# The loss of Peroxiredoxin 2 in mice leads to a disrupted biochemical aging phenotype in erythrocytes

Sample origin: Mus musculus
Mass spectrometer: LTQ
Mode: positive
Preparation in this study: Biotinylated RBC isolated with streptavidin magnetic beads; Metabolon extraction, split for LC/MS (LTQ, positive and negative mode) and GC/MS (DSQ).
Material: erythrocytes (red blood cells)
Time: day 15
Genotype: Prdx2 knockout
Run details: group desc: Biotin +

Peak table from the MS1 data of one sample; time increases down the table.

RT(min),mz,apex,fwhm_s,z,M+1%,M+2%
5.10,295.2,2.2e4,8,-,-,-
5.10,488.2,1.5e4,5,-,-,-
5.10,576.3,1.3e4,3,-,-,-
5.10,657.3,1.3e4,4,-,-,-
5.10,841.3,1.0e4,3,-,-,-
5.10,633.3,7.8e3,3,-,-,-
5.11,836.3,2.8e4,6,-,-,-
5.11,275.2,2.5e4,8,-,-,-
5.11,831.7,1.5e4,4,-,-,-
5.11,637.7,1.5e4,3,-,-,-
5.11,797.6,1.1e4,3,-,-,-
5.11,750.7,1.1e4,5,-,-,-
5.11,491.2,9.9e3,3,-,-,-
5.11,531.8,8.6e3,8,-,-,-
5.12,330.1,7.0e4,4,-,-,-
5.12,460.1,6.6e4,3,1,43,-
5.12,310.0,6.4e4,2,-,-,-
5.12,459.0,5.7e4,2,-,-,-
5.12,273.2,5.3e4,4,-,-,-
5.12,458.0,4.9e4,1,-,-,-
5.12,824.8,2.7e4,3,1,67,-
5.12,575.5,2.1e4,3,-,-,-
5.12,554.2,2.0e4,5,-,-,-
5.12,784.5,1.9e4,3,-,-,-
5.12,521.1,1.5e4,4,-,-,-
5.12,493.3,1.2e4,3,-,-,-
5.12,839.0,1.1e4,6,-,-,-
5.12,358.3,5.7e4,2,-,-,-
5.12,312.3,3.7e4,6,-,-,-
5.12,859.1,3.2e4,2,-,-,-
5.12,393.2,3.0e4,2,-,-,-
5.12,551.3,2.2e4,3,-,-,-
5.12,380.1,2.1e4,8,-,-,-
5.12,703.4,1.5e4,6,-,-,-
5.12,490.3,1.4e4,5,-,-,-
5.12,875.9,1.4e4,2,-,-,-
5.12,952.5,1.3e4,4,-,-,-
5.12,589.7,1.2e4,4,-,-,-
5.12,688.4,1.1e4,3,-,-,-
5.12,593.4,1.1e4,3,-,-,-
5.13,255.2,3.5e4,12,-,-,-
5.13,792.3,3.1e4,6,-,-,-
5.13,664.4,2.4e4,2,-,-,-
5.13,707.4,1.9e4,6,-,-,-
5.13,771.3,1.8e4,5,-,-,-
5.13,522.3,1.7e4,7,-,-,-
5.13,449.3,1.6e4,7,-,-,-
5.13,704.5,1.5e4,4,-,-,-
5.13,516.2,1.2e4,6,-,-,-
5.13,483.2,1.2e4,6,-,-,-
5.13,546.6,1.2e4,3,-,-,-
5.13,758.5,1.1e4,6,-,-,-
5.13,565.5,1.0e4,4,-,-,-
5.14,679.1,5.0e4,2,1,48,-
5.14,299.1,4.8e4,4,-,-,-
5.14,533.1,4.7e4,2,-,-,-
5.14,660.5,4.5e4,3,-,-,-
5.14,304.1,3.8e4,3,-,-,-
5.14,619.4,3.3e4,2,-,-,-
5.14,464.3,3.1e4,3,-,-,-
5.14,835.2,3.0e4,6,-,-,-
5.14,448.1,2.9e4,4,-,-,-
5.14,658.2,2.7e4,5,-,-,-
5.14,553.2,2.5e4,2,-,-,-
5.14,370.3,2.3e4,7,-,-,-
5.14,654.6,2.3e4,2,-,-,-
5.14,662.8,2.0e4,4,-,-,-
5.14,785.4,1.9e4,3,-,-,-
5.14,451.1,1.9e4,6,-,-,-
5.14,555.4,1.8e4,5,-,-,-
5.14,599.2,1.5e4,4,-,-,-
5.14,741.4,1.4e4,4,-,-,-
5.14,739.7,1.3e4,4,-,-,-
5.14,698.5,1.3e4,2,-,-,-
5.14,756.4,1.3e4,2,-,-,-
5.14,529.3,1.1e4,8,-,-,-
5.14,492.1,1.1e4,4,-,-,-
5.14,734.3,9.2e3,6,-,-,-
5.14,434.5,6.6e4,2,-,-,-
5.14,306.1,4.6e4,3,-,-,-
5.14,335.2,4.6e4,5,-,-,-
5.14,258.1,4.3e4,5,-,-,-
5.14,321.2,4.1e4,4,-,-,-
5.14,858.8,4.0e4,3,1,84,-
5.14,834.5,3.4e4,4,-,-,-
5.14,614.3,2.8e4,4,-,-,-
5.14,963.5,2.7e4,8,-,-,-
5.14,610.2,2.5e4,5,-,-,-
5.14,786.5,2.5e4,10,-,-,-
5.14,221.1,2.3e4,4,-,-,-
5.14,308.2,1.9e4,5,-,-,-
5.14,500.2,1.7e4,5,-,-,-
5.14,578.6,1.7e4,3,-,-,-
5.14,714.3,1.6e4,5,-,-,-
5.14,770.4,1.5e4,3,-,-,-
5.14,760.4,1.4e4,3,-,-,-
5.14,755.4,1.2e4,4,-,-,-
5.14,651.7,1.2e4,3,-,-,-
5.14,852.2,1.0e4,4,-,-,-
5.14,680.8,1.0e4,2,-,-,-
5.14,691.4,1.0e4,2,-,-,-
5.14,730.5,9.8e3,4,-,-,-
5.15,409.3,5.9e4,2,-,-,-
5.15,364.0,4.2e4,2,-,-,-
5.15,328.2,2.8e4,7,-,-,-
5.15,570.3,1.8e4,4,-,-,-
5.15,519.7,1.8e4,2,-,-,-
5.15,805.3,1.6e4,6,-,-,-
5.15,753.5,1.5e4,3,-,-,-
5.15,652.6,1.4e4,4,-,-,-
5.15,481.1,1.4e4,3,-,-,-
5.15,588.5,1.1e4,4,-,-,-
5.15,627.3,1.1e4,4,-,-,-
5.15,759.7,9.7e3,3,-,-,-
5.15,854.6,8.6e3,2,-,-,-
5.16,292.1,6.6e4,2,-,-,-
5.16,411.8,5.6e4,6,-,-,-
5.16,668.8,5.1e4,2,-,-,-
5.16,676.8,4.9e4,4,-,-,-
5.16,695.6,3.8e4,2,-,-,-
5.16,694.9,3.4e4,1,-,-,-
5.16,392.1,3.1e4,2,-,-,-
5.16,534.9,1.6e4,3,-,-,-
5.16,238.1,1.5e4,3,-,-,-
5.16,443.3,1.3e4,10,-,-,-
5.16,449.1,1.3e4,3,-,-,-
5.16,536.0,1.1e4,4,-,-,-
5.16,509.3,1.0e4,5,-,-,-
5.16,598.2,7.5e3,4,-,-,-
5.16,260.1,6.9e4,2,-,-,-
5.16,537.3,5.7e4,4,1,44,-
5.16,510.3,5.4e4,3,-,-,-
5.16,320.2,5.4e4,2,-,-,-
5.16,243.2,4.4e4,2,-,-,-
5.16,289.2,3.4e4,4,-,-,-
5.16,700.2,3.3e4,4,-,-,-
5.16,293.2,3.2e4,2,-,-,-
5.16,282.2,3.2e4,2,-,-,-
5.16,479.0,3.1e4,4,1,51,-
5.16,616.4,3.1e4,3,1,37,-
5.16,718.4,3.0e4,2,1,57,-
5.16,621.5,2.9e4,2,-,-,-
5.16,591.6,2.7e4,2,-,-,-
5.16,412.4,2.7e4,3,-,-,-
5.16,859.0,2.7e4,2,-,-,-
5.16,450.1,2.6e4,8,-,-,-
5.16,671.3,1.9e4,3,-,-,-
5.16,596.2,1.1e4,4,-,-,-
5.17,270.1,4.9e4,2,-,-,-
5.17,541.7,3.3e4,5,-,-,-
5.17,562.4,2.4e4,15,-,-,-
5.17,699.3,1.6e4,3,-,-,-
5.17,633.1,1.6e4,6,-,-,-
5.17,583.2,7.7e3,2,-,-,-
5.18,398.2,6.2e4,2,-,-,-
5.18,350.3,6.2e4,2,-,-,-
5.18,477.3,5.4e4,3,-,-,-
5.18,165.0,5.0e4,97,-,-,-
5.18,410.3,4.9e4,6,-,-,-
5.18,351.3,4.6e4,3,-,-,-
5.18,794.2,3.7e4,2,1,62,-
5.18,651.3,2.7e4,4,-,-,-
5.18,785.9,2.5e4,3,-,-,-
5.18,725.5,2.1e4,4,-,-,-
5.18,175.0,6.0e4,1,-,-,-
5.18,211.2,4.5e4,2,-,-,-
5.18,744.2,2.5e4,4,-,-,-
5.18,462.3,2.1e4,2,-,-,-
5.18,742.0,1.8e4,3,-,-,-
5.18,219.1,1.5e4,6,-,-,-
5.19,466.1,4.3e4,2,-,-,-
5.19,563.3,3.1e4,3,-,-,-
5.19,591.2,3.0e4,2,-,-,-
5.19,754.4,2.5e4,4,-,-,-
5.19,680.5,1.6e4,7,-,-,-
5.20,342.2,7.1e4,2,-,-,-
5.20,767.4,3.8e4,3,-,-,-
5.20,751.5,3.3e4,3,-,-,-
5.20,576.2,2.9e4,3,-,-,-
5.20,491.7,2.8e4,2,-,-,-
5.20,465.3,2.7e4,3,-,-,-
5.20,715.9,2.5e4,6,-,-,-
5.20,827.7,2.4e4,2,-,-,-
5.20,463.4,2.4e4,8,-,-,-
5.20,615.5,2.3e4,4,-,-,-
5.20,333.3,2.1e4,4,-,-,-
5.20,861.8,1.0e4,2,-,-,-
5.20,489.3,6.9e4,2,1,41,-
5.20,663.8,5.4e4,2,-,-,-
5.20,644.1,4.8e4,3,-,-,-
5.20,467.1,4.7e4,2,1,37,-
5.20,458.1,4.4e4,2,-,-,-
5.20,456.0,3.9e4,3,-,-,-
5.20,455.2,3.1e4,2,-,-,-
5.20,738.8,2.9e4,2,-,-,-
5.20,675.1,2.9e4,1,-,-,-
5.20,485.3,2.8e4,3,-,-,-
5.20,678.7,2.8e4,4,-,-,-
5.20,723.9,2.8e4,2,-,-,-
5.20,415.1,2.2e4,8,-,-,-
5.20,363.8,1.5e4,2,-,-,-
5.20,138.3,1.1e4,3,-,-,-
5.20,207.8,1.1e4,2,-,-,-
5.21,768.5,7.0e4,2,-,-,-
5.21,739.7,4.8e4,3,1,73,-
5.21,369.3,4.0e4,6,-,-,-
5.21,780.1,3.6e4,3,1,57,-
5.21,776.3,3.5e4,4,-,-,-
5.21,416.2,2.6e4,7,-,-,-
5.21,539.2,2.3e4,4,1,47,-
5.21,619.6,2.2e4,4,-,-,-
5.21,727.2,2.0e4,3,-,-,-
5.21,554.6,1.4e4,3,-,-,-
5.21,638.4,1.1e4,5,-,-,-
5.21,587.8,1.0e4,6,-,-,-
5.22,235.2,5.6e4,3,-,-,-
5.22,674.4,2.4e4,6,-,-,-
5.22,773.2,1.9e4,5,-,-,-
5.22,608.3,1.8e4,3,-,-,-
5.22,623.3,1.8e4,4,-,-,-
5.22,606.4,1.0e4,3,-,-,-
5.22,128.2,8.0e3,4,-,-,-
5.22,275.4,5.4e4,2,-,-,-
5.22,281.3,4.7e4,2,-,-,-
5.22,790.3,4.1e4,2,1,64,-
5.22,217.2,4.0e4,8,-,-,-
5.22,172.2,3.9e4,6,-,-,-
5.22,207.2,3.1e4,6,-,-,-
5.22,237.2,2.9e4,6,-,-,-
5.22,175.1,2.6e4,12,-,-,-
5.22,800.3,2.4e4,6,-,-,-
5.22,679.6,2.2e4,4,-,-,-
5.22,831.6,2.1e4,3,-,-,-
5.22,473.3,2.0e4,7,-,-,-
5.22,743.2,2.0e4,2,-,-,-
5.22,497.4,1.8e4,2,-,-,-
5.22,143.2,1.8e4,4,-,-,-
5.22,804.6,1.8e4,4,-,-,-
5.22,772.5,1.7e4,3,-,-,-
5.22,430.7,1.5e4,3,-,-,-
5.22,641.5,1.5e4,6,-,-,-
5.22,116.2,1.3e4,17,-,-,-
5.22,508.9,1.3e4,3,-,-,-
5.22,189.1,1.2e4,4,-,-,-
5.22,757.3,1.2e4,5,-,-,-
5.23,228.3,3.2e4,4,-,-,-
5.23,249.2,3.0e4,3,-,-,-
5.23,550.2,2.8e4,2,-,-,-
5.23,225.2,2.6e4,16,-,-,-
5.23,528.4,1.8e4,6,-,-,-
5.23,148.2,1.2e4,12,-,-,-
5.23,280.3,3.4e4,3,-,-,-
5.23,552.3,3.4e4,2,1,56,-
5.23,785.5,2.2e4,4,-,-,-
5.23,767.2,2.2e4,2,-,-,-
5.23,133.1,2.1e4,19,-,-,-
5.23,783.6,1.9e4,5,-,-,-
5.23,535.4,1.8e4,5,-,-,-
5.23,709.3,1.8e4,6,-,-,-
5.23,659.3,1.6e4,4,-,-,-
5.23,494.2,1.4e4,3,-,-,-
5.23,822.4,1.3e4,4,-,-,-
5.24,293.2,4.2e4,4,-,-,-
5.24,660.3,4.0e4,2,1,45,-
5.24,484.2,3.2e4,2,-,-,-
5.24,242.2,3.1e4,3,-,-,-
5.24,681.6,1.5e4,5,-,-,-
5.24,653.5,1.2e4,3,-,-,-
5.24,582.0,1.0e4,2,-,-,-
5.25,365.2,6.4e4,2,-,-,-
5.25,259.3,6.1e4,3,-,-,-
5.25,451.2,3.4e4,23,-,-,-
5.25,263.2,3.2e4,2,-,-,-
5.25,364.2,2.6e4,4,-,-,-
5.25,832.3,2.5e4,2,-,-,-
5.25,496.4,2.2e4,5,-,-,-
5.25,591.4,2.2e4,5,1,61,-
5.25,782.7,2.2e4,3,-,-,-
5.25,499.3,2.1e4,6,-,-,-
5.25,885.1,1.7e4,3,-,-,-
5.25,708.4,1.2e4,3,-,-,-
5.25,213.2,5.8e4,6,-,-,-
5.25,546.2,5.2e4,4,-,-,-
5.25,265.2,4.1e4,2,-,-,-
5.25,688.0,2.1e4,3,-,-,-
5.25,595.3,1.9e4,2,-,-,-
5.25,649.4,1.5e4,3,-,-,-
5.25,493.5,1.4e4,3,-,-,-
5.26,796.4,4.6e4,3,-,-,-
5.26,423.2,4.3e4,5,-,-,-
5.26,277.2,3.7e4,5,-,-,-
5.26,310.2,3.6e4,11,-,-,-
5.26,547.3,3.6e4,12,-,-,-
5.26,100.2,3.3e4,22,-,-,-
5.26,439.5,3.2e4,3,-,-,-
5.26,186.1,3.2e4,25,-,-,-
5.26,741.5,1.4e4,6,-,-,-
5.26,474.0,1.4e4,2,-,-,-
5.27,276.0,5.7e4,3,-,-,-
5.27,255.3,4.3e4,5,-,-,-
5.27,103.2,3.6e4,21,-,-,-
5.27,159.2,2.5e4,16,-,-,-
5.27,971.3,2.3e4,3,-,-,-
5.27,696.0,2.0e4,5,-,-,-
5.27,589.8,1.9e4,6,-,-,-
5.27,842.4,1.8e4,3,-,-,-
5.27,430.2,1.8e4,4,-,-,-
5.28,286.1,6.3e4,7,-,-,-
5.28,646.6,5.2e4,2,-,-,-
5.28,828.8,4.8e4,3,-,-,-
5.28,267.2,3.6e4,9,-,-,-
5.28,833.9,3.2e4,6,-,-,-
5.28,572.2,2.7e4,5,-,-,-
5.28,763.2,2.5e4,4,-,-,-
5.28,642.8,2.2e4,2,-,-,-
5.28,220.2,1.6e4,9,-,-,-
5.28,866.2,1.6e4,2,-,-,-
5.28,756.7,1.6e4,7,-,-,-
5.28,610.2,1.2e4,2,-,-,-
5.28,227.2,6.5e4,3,-,-,-
5.28,829.7,5.7e4,5,-,-,-
5.28,851.2,4.1e4,3,-,-,-
5.28,785.2,3.2e4,5,-,-,-
5.28,725.8,1.8e4,6,-,-,-
5.28,512.2,1.8e4,3,-,-,-
5.28,104.2,1.6e4,7,-,-,-
5.29,295.3,5.6e4,5,-,-,-
5.29,814.4,4.0e4,7,1,67,-
5.29,862.9,3.9e4,2,-,-,-
5.29,352.1,3.8e4,3,-,-,-
5.29,689.5,2.3e4,6,-,-,-
5.29,826.2,2.1e4,4,-,-,-
5.29,524.2,2.1e4,7,-,-,-
5.29,743.6,1.5e4,4,-,-,-
5.30,713.6,6.7e4,2,1,45,-
5.30,432.4,6.0e4,2,-,-,-
5.30,339.2,4.8e4,3,-,-,-
5.30,294.2,3.5e4,5,-,-,-
5.30,793.3,3.3e4,13,-,-,-
5.30,334.2,3.2e4,10,-,-,-
5.30,710.7,3.1e4,5,-,-,-
5.30,187.1,2.7e4,12,-,-,-
5.30,875.6,2.4e4,5,-,-,-
5.30,717.2,2.1e4,4,-,-,-
5.30,408.2,6.9e4,6,-,-,-
5.30,234.1,5.1e4,16,-,-,-
5.30,171.2,3.6e4,23,-,-,-
5.30,824.5,3.5e4,6,-,-,-
5.30,596.7,3.2e4,3,-,-,-
5.30,874.2,3.0e4,4,-,-,-
5.30,208.2,2.5e4,21,-,-,-
5.30,212.2,2.4e4,12,-,-,-
5.30,694.8,2.3e4,5,-,-,-
5.30,495.8,2.2e4,3,-,-,-
5.30,254.2,2.1e4,18,-,-,-
5.30,527.8,1.8e4,4,-,-,-
5.30,493.1,1.8e4,3,-,-,-
5.30,846.3,1.6e4,2,-,-,-
5.30,600.4,1.4e4,3,-,-,-
5.30,670.9,1.1e4,4,-,-,-
5.31,258.2,5.8e4,2,-,-,-
5.31,244.2,5.6e4,5,-,-,-
5.31,723.7,5.4e4,3,1,52,-
5.31,251.2,5.2e4,2,-,-,-
5.31,825.3,4.3e4,2,-,-,-
5.31,696.8,3.9e4,3,-,-,-
5.31,791.7,3.6e4,4,-,-,-
5.31,457.3,3.4e4,2,-,-,-
5.31,164.2,2.9e4,7,-,-,-
5.31,832.5,2.9e4,6,-,-,-
5.31,649.9,2.8e4,3,-,-,-
5.31,744.3,2.7e4,3,-,-,-
5.31,862.1,2.7e4,7,-,-,-
5.31,160.3,2.6e4,19,-,-,-
5.31,601.3,2.5e4,7,-,-,-
5.31,739.2,2.3e4,4,-,-,-
5.31,878.4,2.1e4,4,-,-,-
5.31,734.5,1.8e4,4,-,-,-
5.32,387.2,5.2e4,4,-,-,-
5.32,256.2,4.2e4,4,-,-,-
5.32,838.4,3.2e4,2,-,-,-
5.32,837.3,3.1e4,8,-,-,-
5.32,526.2,2.4e4,2,-,-,-
5.32,513.4,2.3e4,8,-,-,-
5.32,605.4,2.2e4,2,-,-,-
5.32,514.2,2.2e4,6,-,-,-
5.32,673.7,2.1e4,3,-,-,-
5.32,685.1,2.1e4,3,-,-,-
5.32,672.8,2.1e4,2,-,-,-
5.32,721.5,1.9e4,3,-,-,-
5.32,811.2,6.8e4,8,-,-,-
5.32,630.5,4.4e4,2,-,-,-
5.32,735.8,3.1e4,5,-,-,-
5.32,388.3,3.0e4,6,-,-,-
5.32,640.6,3.0e4,4,-,-,-
5.32,556.3,2.9e4,4,1,57,-
5.32,652.4,2.8e4,4,1,49,-
5.32,737.8,2.2e4,6,-,-,-
5.32,800.6,2.0e4,6,-,-,-
5.32,807.3,2.0e4,4,-,-,-
